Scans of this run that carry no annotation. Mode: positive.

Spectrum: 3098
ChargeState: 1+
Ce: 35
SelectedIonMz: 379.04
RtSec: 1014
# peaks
310.99 | 100,
310.01 | 33

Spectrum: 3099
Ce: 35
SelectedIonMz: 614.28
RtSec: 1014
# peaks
596.39 | 100,
603.00 | 96,
570.09 | 68,
567.43 | 68,
582.80 | 63,
398.96 | 53,
591.29 | 52,
495.27 | 49,
525.93 | 44,
549.45 | 43,
309.92 | 42,
558.57 | 39,
601.87 | 39,
573.65 | 33,
599.65 | 25,
597.13 | 25,
561.47 | 24,
449.30 | 21,
270.54 | 19,
547.97 | 17,
407.17 | 17,
400.11 | 16,
604.81 | 16,
434.21 | 15,
345.27 | 14,
559.29 | 14,
401.31 | 13,
440.28 | 13,
323.23 | 12,
532.72 | 12,
452.12 | 12,
595.22 | 12,
565.49 | 12,
411.27 | 11,
368.05 | 11,
498.45 | 10

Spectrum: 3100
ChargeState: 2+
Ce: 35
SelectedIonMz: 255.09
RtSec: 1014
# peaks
202.08 | 100,
308.11 | 81,
246.57 | 11,
179.10 | 10,
130.12 | 5,
223.62 | 5,
148.03 | 4,
233.07 | 3,
309.21 | 2,
203.22 | 2,
362.17 | 2

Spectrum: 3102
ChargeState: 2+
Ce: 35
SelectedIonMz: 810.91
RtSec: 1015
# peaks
736.63 | 100,
680.07 | 54,
788.10 | 19,
722.58 | 17,
1164.53 | 12,
793.11 | 9,
1165.52 | 8,
665.83 | 7,
1065.52 | 7,
680.91 | 7,
1221.55 | 6,
737.61 | 5,
666.62 | 5,
794.03 | 4,
801.77 | 4,
1066.53 | 4,
727.55 | 3,
994.51 | 3,
1222.68 | 3,
789.04 | 3,
1166.76 | 3,
671.09 | 2

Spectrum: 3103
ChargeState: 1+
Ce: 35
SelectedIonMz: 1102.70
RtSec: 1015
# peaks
665.31 | 100,
666.39 | 77,
1084.61 | 35,
647.26 | 30,
485.34 | 24,
1044.42 | 22,
648.41 | 22,
486.39 | 21,
1083.55 | 19,
1043.49 | 17,
607.37 | 13,
892.43 | 11,
504.23 | 8,
608.48 | 7,
487.37 | 7,
989.46 | 6,
339.17 | 6,
891.42 | 5,
536.22 | 5,
632.47 | 4,
971.46 | 4,
372.37 | 4,
745.26 | 4,
988.51 | 4,
746.34 | 4,
893.37 | 4,
874.58 | 3,
970.32 | 3,
875.77 | 3,
391.39 | 3,
504.97 | 3,
357.32 | 3,
388.32 | 3,
873.55 | 2,
340.18 | 2,
633.40 | 2

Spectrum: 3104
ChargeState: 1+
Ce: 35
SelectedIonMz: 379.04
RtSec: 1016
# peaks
310.98 | 100,
309.99 | 28

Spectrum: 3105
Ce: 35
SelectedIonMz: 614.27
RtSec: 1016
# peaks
583.27 | 100,
596.05 | 69,
530.66 | 37,
596.94 | 33,
482.07 | 32,
581.37 | 31,
591.20 | 27,
558.65 | 25,
401.44 | 24,
601.65 | 24,
522.32 | 23,
400.28 | 22,
555.69 | 20,
567.25 | 19,
549.42 | 19,
453.04 | 18,
526.47 | 17,
525.36 | 16,
451.26 | 15,
457.42 | 14,
486.59 | 13,
537.26 | 11,
176.18 | 11,
439.31 | 11,
566.58 | 11,
196.10 | 11,
539.87 | 10,
244.26 | 10,
540.80 | 10,
452.06 | 10,
287.08 | 9,
237.10 | 9,
556.33 | 9,
491.41 | 9,
456.44 | 8,
502.91 | 8

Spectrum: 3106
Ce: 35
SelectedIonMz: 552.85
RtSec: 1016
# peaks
425.92 | 100,
460.82 | 89,
457.09 | 77,
538.25 | 74,
527.06 | 74,
541.77 | 73,
481.42 | 61,
538.86 | 52,
504.24 | 51,
390.06 | 46,
420.85 | 46,
489.88 | 45,
529.94 | 45,
494.73 | 44,
477.15 | 40,
325.27 | 40,
324.32 | 39,
495.66 | 37,
505.22 | 37,
543.30 | 35,
530.85 | 34,
391.04 | 34,
451.65 | 33,
396.24 | 32,
492.40 | 32,
513.56 | 31,
462.30 | 31,
535.20 | 28,
473.83 | 25,
498.41 | 24,
210.22 | 24,
438.85 | 24,
417.75 | 22,
532.00 | 22,
211.43 | 20,
185.52 | 19

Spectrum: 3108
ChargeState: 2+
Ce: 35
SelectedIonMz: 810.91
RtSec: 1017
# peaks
736.39 | 100,
680.08 | 58,
737.01 | 57,
1164.56 | 23,
788.18 | 23,
1065.59 | 12,
1165.58 | 12,
723.06 | 11,
793.18 | 11,
1221.51 | 11,
722.34 | 10,
665.88 | 10,
666.64 | 9,
1222.48 | 8,
680.99 | 7,
1066.59 | 7,
793.98 | 7,
727.64 | 5,
994.41 | 5,
671.22 | 4,
728.46 | 4,
308.24 | 3,
788.96 | 3,
801.55 | 3,
1166.67 | 3,
538.05 | 3,
995.43 | 2,
439.24 | 2

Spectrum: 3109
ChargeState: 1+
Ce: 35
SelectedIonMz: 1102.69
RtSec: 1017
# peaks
665.23 | 100,
666.24 | 69,
647.29 | 37,
1084.73 | 34,
485.33 | 29,
648.40 | 26,
1044.41 | 23,
486.29 | 18,
892.38 | 17,
1083.60 | 15,
607.28 | 10,
891.41 | 9,
504.35 | 8,
339.17 | 8,
608.45 | 7,
745.45 | 6,
1043.33 | 6,
971.43 | 6,
514.25 | 6,
893.22 | 5,
835.25 | 5,
487.35 | 5,
632.35 | 5,
988.50 | 4,
834.42 | 4,
536.27 | 4,
599.46 | 4,
859.44 | 4,
860.48 | 3,
598.17 | 3,
357.27 | 3,
633.33 | 3,
874.33 | 3,
970.30 | 3,
989.51 | 2,
372.36 | 2

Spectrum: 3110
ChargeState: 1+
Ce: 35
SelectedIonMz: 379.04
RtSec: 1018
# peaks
310.97 | 100,
310.01 | 32

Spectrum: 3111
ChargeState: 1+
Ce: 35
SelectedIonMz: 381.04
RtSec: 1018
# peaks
312.95 | 100,
311.98 | 32

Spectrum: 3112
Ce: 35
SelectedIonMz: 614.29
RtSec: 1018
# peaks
597.18 | 100,
596.17 | 42,
452.43 | 39,
536.05 | 35,
530.98 | 23,
583.26 | 21,
399.21 | 18,
605.43 | 17,
463.25 | 17,
451.22 | 16,
514.28 | 15,
439.06 | 14,
456.16 | 14,
555.34 | 14,
539.38 | 13,
591.75 | 13,
400.44 | 13,
512.32 | 12,
562.03 | 11,
440.29 | 11,
590.94 | 11,
371.33 | 10,
604.47 | 10,
602.18 | 10,
448.43 | 9,
568.95 | 9,
592.62 | 8,
301.92 | 8,
398.14 | 7,
566.84 | 7,
581.33 | 7,
491.01 | 7,
586.17 | 7,
381.30 | 6,
269.44 | 6,
453.27 | 6

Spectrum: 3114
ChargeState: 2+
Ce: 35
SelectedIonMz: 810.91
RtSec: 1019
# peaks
736.60 | 100,
680.06 | 54,
1164.49 | 20,
723.02 | 13,
787.81 | 11,
788.48 | 10,
1065.55 | 10,
1165.52 | 10,
737.49 | 9,
1221.49 | 8,
722.35 | 7,
793.13 | 7,
666.65 | 7,
665.79 | 7,
794.01 | 6,
727.70 | 5,
994.51 | 5,
1222.58 | 5,
308.23 | 4,
1066.61 | 3,
680.97 | 3,
802.26 | 3,
1166.52 | 3,
801.51 | 3,
538.24 | 2

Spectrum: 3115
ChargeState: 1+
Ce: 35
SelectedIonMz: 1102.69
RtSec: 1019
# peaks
665.31 | 100,
666.37 | 71,
1084.57 | 40,
647.23 | 31,
485.27 | 26,
1083.51 | 22,
1044.42 | 20,
648.34 | 19,
486.32 | 19,
892.42 | 11,
1043.45 | 11,
339.17 | 10,
607.30 | 10,
891.46 | 9,
608.27 | 7,
487.38 | 6,
893.44 | 6,
971.42 | 6,
632.38 | 6,
598.22 | 5,
504.34 | 5,
536.17 | 4,
357.28 | 4,
875.99 | 4,
391.14 | 3,
970.46 | 3,
834.51 | 3,
746.39 | 3,
988.62 | 3,
372.34 | 3,
874.71 | 3,
620.43 | 2,
619.48 | 2,
456.38 | 2,
835.44 | 2,
989.46 | 2

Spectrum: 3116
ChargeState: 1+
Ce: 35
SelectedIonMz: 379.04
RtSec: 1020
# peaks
311.02 | 100,
310.15 | 42

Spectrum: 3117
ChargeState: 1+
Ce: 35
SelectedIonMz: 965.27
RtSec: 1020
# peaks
346.96 | 100,
882.86 | 56,
893.95 | 51,
803.08 | 40,
754.33 | 26,
509.23 | 22,
837.58 | 17,
478.71 | 17,
594.35 | 15,
473.92 | 13,
399.30 | 11,
671.35 | 10,
530.17 | 8,
581.12 | 6

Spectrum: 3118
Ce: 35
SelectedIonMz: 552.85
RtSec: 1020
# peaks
538.38 | 100,
460.90 | 91,
426.21 | 75,
532.99 | 74,
325.40 | 72,
324.29 | 69,
533.98 | 64,
541.70 | 59,
518.57 | 51,
495.83 | 49,
377.54 | 42,
396.36 | 36,
433.18 | 34,
536.01 | 32,
454.92 | 31,
489.88 | 28,
393.82 | 25,
212.33 | 25,
451.34 | 25,
488.08 | 24,
439.34 | 24,
431.42 | 24,
364.37 | 23,
503.91 | 23,
539.70 | 23,
437.10 | 22,
529.59 | 21,
211.29 | 21,
498.33 | 20,
480.18 | 20,
527.75 | 19,
542.46 | 19,
186.27 | 19,
445.53 | 19,
326.25 | 18,
405.94 | 18

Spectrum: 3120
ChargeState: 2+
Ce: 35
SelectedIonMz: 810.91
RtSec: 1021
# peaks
736.36 | 100,
737.01 | 78,
679.88 | 51,
680.51 | 33,
788.11 | 30,
1164.54 | 27,
722.72 | 20,
1165.58 | 18,
666.04 | 14,
1221.63 | 13,
1065.46 | 12,
793.13 | 12,
801.57 | 8,
1066.53 | 6,
994.51 | 6,
1222.58 | 6,
727.66 | 5,
793.91 | 5,
995.54 | 4,
308.32 | 4,
789.03 | 4,
723.56 | 4,
666.95 | 4,
538.32 | 3,
728.35 | 3,
456.29 | 3,
1223.70 | 3,
421.23 | 3,
439.20 | 2,
1166.60 | 2,
780.30 | 2,
671.68 | 2

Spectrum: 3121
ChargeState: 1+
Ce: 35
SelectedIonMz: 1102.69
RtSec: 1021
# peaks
665.28 | 100,
666.29 | 73,
1084.72 | 37,
648.37 | 25,
647.21 | 24,
1044.45 | 22,
485.32 | 18,
892.42 | 13,
486.31 | 13,
607.24 | 11,
1083.85 | 11,
893.35 | 8,
608.34 | 8,
487.27 | 6,
339.24 | 6,
891.42 | 6,
504.30 | 5,
514.30 | 5,
970.84 | 5,
1043.53 | 5,
834.46 | 4,
989.60 | 4,
632.59 | 4,
372.27 | 4,
505.33 | 3,
971.51 | 3,
391.42 | 3,
858.46 | 3,
746.48 | 3,
874.93 | 2,
357.20 | 2,
638.39 | 2,
598.37 | 2,
536.51 | 2

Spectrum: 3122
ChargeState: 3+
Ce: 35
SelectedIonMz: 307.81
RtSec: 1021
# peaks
411.89 | 100,
425.94 | 11,
298.62 | 6,
347.34 | 4,
397.92 | 3,
282.60 | 2

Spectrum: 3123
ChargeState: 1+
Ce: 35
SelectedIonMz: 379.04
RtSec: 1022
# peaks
311.06 | 100,
310.00 | 30

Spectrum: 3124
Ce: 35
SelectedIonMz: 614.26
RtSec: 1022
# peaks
535.46 | 100,
596.72 | 76,
604.00 | 68,
452.28 | 52,
536.71 | 34,
591.67 | 33,
566.89 | 25,
584.67 | 24,
398.37 | 22,
195.36 | 18,
401.20 | 17,
530.82 | 17,
399.28 | 17,
563.96 | 15,
516.68 | 15,
429.82 | 13,
555.54 | 11,
578.40 | 11,
556.36 | 11,
507.85 | 10,
598.29 | 10,
237.32 | 10,
599.64 | 10,
581.58 | 10,
587.09 | 9,
519.41 | 9,
402.51 | 9,
465.43 | 9,
356.30 | 8,
604.66 | 8,
311.27 | 7,
607.81 | 7,
457.14 | 7,
453.62 | 7,
196.17 | 7,
540.65 | 7

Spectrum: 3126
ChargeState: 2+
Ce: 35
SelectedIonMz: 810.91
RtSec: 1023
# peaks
736.61 | 100,
680.09 | 46,
737.40 | 15,
788.16 | 15,
1164.48 | 13,
665.94 | 12,
1165.48 | 11,
1065.50 | 8,
1221.55 | 8,
722.99 | 7,
801.64 | 7,
680.95 | 6,
793.58 | 6,
722.36 | 5,
727.61 | 5,
666.73 | 5,
1066.60 | 5,
1222.68 | 4,
994.34 | 3,
792.86 | 3,
789.08 | 3,
308.24 | 3,
728.56 | 2

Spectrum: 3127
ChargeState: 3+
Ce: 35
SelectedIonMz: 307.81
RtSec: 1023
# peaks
411.87 | 100,
425.70 | 9,
298.68 | 6,
397.81 | 4,
347.48 | 3,
426.39 | 3,
292.06 | 2

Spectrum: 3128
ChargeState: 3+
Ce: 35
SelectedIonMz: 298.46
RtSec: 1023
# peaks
411.89 | 100,
425.96 | 23,
282.66 | 16,
289.30 | 15,
347.28 | 9,
273.34 | 6,
292.96 | 3,
387.93 | 3,
403.18 | 3,
283.64 | 2

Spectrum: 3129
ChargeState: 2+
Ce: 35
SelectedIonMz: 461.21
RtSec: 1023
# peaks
447.43 | 100,
438.42 | 87,
425.36 | 28,
424.48 | 28,
452.51 | 22,
429.95 | 11,
425.99 | 9,
417.21 | 5,
453.44 | 3,
403.50 | 2

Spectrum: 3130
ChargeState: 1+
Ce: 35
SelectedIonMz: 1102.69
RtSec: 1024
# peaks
665.34 | 100,
666.34 | 81,
1084.67 | 34,
647.31 | 28,
486.26 | 23,
648.40 | 21,
485.20 | 20,
1044.56 | 15,
1083.55 | 13,
1043.45 | 10,
339.31 | 10,
607.37 | 10,
892.40 | 9,
608.30 | 7,
971.53 | 7,
891.44 | 7,
893.44 | 6,
487.36 | 5,
989.48 | 5,
504.34 | 4,
372.23 | 4,
536.14 | 4,
632.45 | 3,
340.38 | 3,
598.35 | 3,
456.09 | 3,
599.30 | 3,
875.37 | 3,
970.78 | 3,
988.38 | 2,
619.57 | 2,
834.57 | 2,
514.37 | 2,
1074.58 | 2,
357.35 | 2,
746.31 | 2

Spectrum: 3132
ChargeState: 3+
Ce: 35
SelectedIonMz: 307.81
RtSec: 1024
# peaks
411.67 | 100,
412.30 | 43,
425.88 | 13,
298.61 | 8,
347.41 | 5,
397.77 | 5,
292.11 | 4

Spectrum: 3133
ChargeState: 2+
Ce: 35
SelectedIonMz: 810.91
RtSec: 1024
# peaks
736.60 | 100,
680.08 | 52,
788.11 | 20,
1164.55 | 15,
737.42 | 14,
666.11 | 13,
793.90 | 8,
1165.58 | 8,
1065.55 | 8,
1221.58 | 7,
722.39 | 6,
723.03 | 5,
727.66 | 5,
994.45 | 5,
680.95 | 4,
792.90 | 4,
1222.56 | 3,
801.93 | 3,
456.18 | 3,
789.00 | 3,
1066.51 | 2,
1166.70 | 2,
308.16 | 2

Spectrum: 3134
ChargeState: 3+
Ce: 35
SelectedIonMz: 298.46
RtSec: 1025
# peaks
411.89 | 100,
425.85 | 23,
289.35 | 17,
282.70 | 12,
347.17 | 8,
273.27 | 5,
397.99 | 3,
403.25 | 3,
387.85 | 2

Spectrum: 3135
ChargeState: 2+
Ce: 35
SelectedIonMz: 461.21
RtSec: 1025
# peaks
447.43 | 100,
438.44 | 75,
425.46 | 34,
424.53 | 29,
452.90 | 15,
452.22 | 9,
429.75 | 7,
417.14 | 5,
430.40 | 3,
439.42 | 2,
370.88 | 2,
403.19 | 2

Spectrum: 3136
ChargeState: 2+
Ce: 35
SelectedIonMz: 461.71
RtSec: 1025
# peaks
438.43 | 100,
447.23 | 90,
447.93 | 46,
424.52 | 31,
425.28 | 29,
452.50 | 27,
426.01 | 19,
439.38 | 12,
429.91 | 11,
453.38 | 8,
417.15 | 7,
370.92 | 4,
379.88 | 3,
356.74 | 2

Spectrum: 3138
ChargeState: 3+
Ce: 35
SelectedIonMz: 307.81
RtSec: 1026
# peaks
411.89 | 100,
426.00 | 11,
298.72 | 6,
397.88 | 4,
347.36 | 4

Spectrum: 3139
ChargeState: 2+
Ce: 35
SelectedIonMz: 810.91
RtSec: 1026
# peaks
736.57 | 100,
680.13 | 53,
788.22 | 22,
1164.58 | 18,
737.43 | 14,
722.62 | 12,
665.80 | 10,
1165.59 | 9,
1221.53 | 8,
666.65 | 7,
1065.47 | 7,
681.01 | 6,
793.73 | 5,
801.67 | 4,
1222.56 | 4,
308.27 | 4,
994.42 | 3,
1066.58 | 3,
1358.64 | 2,
439.19 | 2,
1166.60 | 2,
727.61 | 2,
456.11 | 2

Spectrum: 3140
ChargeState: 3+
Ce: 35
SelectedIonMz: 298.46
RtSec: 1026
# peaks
411.86 | 100,
425.99 | 25,
282.64 | 13,
289.28 | 13,
347.43 | 11,
273.22 | 7,
403.18 | 3,
387.78 | 2,
380.70 | 2

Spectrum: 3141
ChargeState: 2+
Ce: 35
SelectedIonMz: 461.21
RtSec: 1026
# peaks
447.46 | 100,
438.41 | 87,
425.46 | 36,
424.54 | 29,
452.23 | 13,
453.00 | 12,
416.50 | 4,
429.76 | 4,
430.46 | 4,
370.90 | 3,
417.26 | 3

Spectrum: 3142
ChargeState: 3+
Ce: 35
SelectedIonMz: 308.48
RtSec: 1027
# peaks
411.90 | 100,
425.93 | 12,
412.73 | 9,
298.74 | 8,
397.86 | 3,
292.16 | 3,
413.36 | 2,
347.15 | 2

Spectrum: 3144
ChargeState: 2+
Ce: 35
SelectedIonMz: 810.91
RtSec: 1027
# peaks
736.34 | 100,
737.04 | 78,
679.87 | 52,
680.54 | 40,
1164.58 | 28,
666.12 | 25,
722.60 | 20,
787.92 | 17,
788.60 | 16,
1165.55 | 15,
793.63 | 13,
1065.47 | 11,
1221.54 | 11,
1222.59 | 9,
728.01 | 7,
1066.48 | 7,
994.54 | 7,
792.81 | 7,
727.32 | 5,
308.31 | 5,
456.37 | 4,
801.90 | 4,
538.32 | 4,
995.45 | 3,
667.00 | 3,
1166.63 | 3,
723.40 | 2,
555.32 | 2,
421.26 | 2,
1223.50 | 2,
682.55 | 2,
664.36 | 2,
626.11 | 2,
1358.63 | 2

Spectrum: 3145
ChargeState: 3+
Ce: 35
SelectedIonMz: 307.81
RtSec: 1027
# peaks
411.92 | 100,
425.74 | 7,
298.70 | 7,
397.79 | 3,
347.39 | 3,
426.36 | 3

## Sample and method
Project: Comparison of leaf metabolites among spinach varieties 2
Repository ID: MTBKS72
